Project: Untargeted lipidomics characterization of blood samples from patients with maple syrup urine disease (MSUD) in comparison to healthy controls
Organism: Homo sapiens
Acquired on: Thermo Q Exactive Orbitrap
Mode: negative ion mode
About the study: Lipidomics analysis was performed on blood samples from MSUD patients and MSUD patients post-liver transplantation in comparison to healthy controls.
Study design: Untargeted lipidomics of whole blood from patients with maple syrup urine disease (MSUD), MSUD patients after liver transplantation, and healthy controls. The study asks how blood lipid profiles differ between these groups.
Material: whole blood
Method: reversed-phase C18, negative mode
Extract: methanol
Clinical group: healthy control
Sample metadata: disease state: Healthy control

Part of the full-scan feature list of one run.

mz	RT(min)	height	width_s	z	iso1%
300.2003	1.31	1.9e4	3	-	-
195.9052	1.31	1.1e4	42	-	-
207.1022	1.31	6.6e3	4	-	-
179.0704	1.31	5.9e3	8	-	-
487.3280	1.32	3.3e4	3	-	-
432.1930	1.32	1.3e4	2	-	-
317.2123	1.32	9.4e3	5	-	-
282.9578	1.32	7.2e3	25	-	-
243.1964	1.32	4.3e4	4	-	-
232.9751	1.32	2.5e4	79	-	-
141.0180	1.32	7.7e3	5	-	-
287.1138	1.32	6.1e3	4	-	-
248.5818	1.32	6.1e3	5	-	-
371.2441	1.32	5.6e3	8	-	-
507.2237	1.33	1.3e5	3	1	31
255.2464	1.33	1.0e4	4	-	-
195.1020	1.33	7.4e3	7	-	-
492.2734	1.33	7.3e3	6	-	-
166.0500	1.33	7.1e3	6	-	-
187.0606	1.33	7.0e3	5	-	-
297.2800	1.33	5.9e3	12	-	-
233.1034	1.33	5.6e3	7	-	-
186.1209	1.33	5.5e3	6	-	-
253.1446	1.34	8.3e3	9	-	-
262.9552	1.34	5.9e3	4	-	-
160.9728	1.34	5.3e3	4	-	-
433.3323	1.35	7.7e3	3	-	-
313.1656	1.35	5.7e3	5	-	-
247.1703	1.36	1.2e4	3	-	-
746.3488	1.36	9.6e3	3	-	-
608.2402	1.36	7.3e3	4	-	-
173.0922	1.36	6.0e3	2	-	-
429.1920	1.37	1.5e4	6	-	-
395.2439	1.38	5.9e3	3	-	-
498.9306	1.38	1.7e4	8	-	-
490.2166	1.38	1.1e4	10	-	-
498.2839	1.39	2.3e4	3	-	-
251.2017	1.39	5.8e3	4	-	-
207.0505	1.39	5.7e3	3	-	-
166.0612	1.39	5.1e3	5	-	-
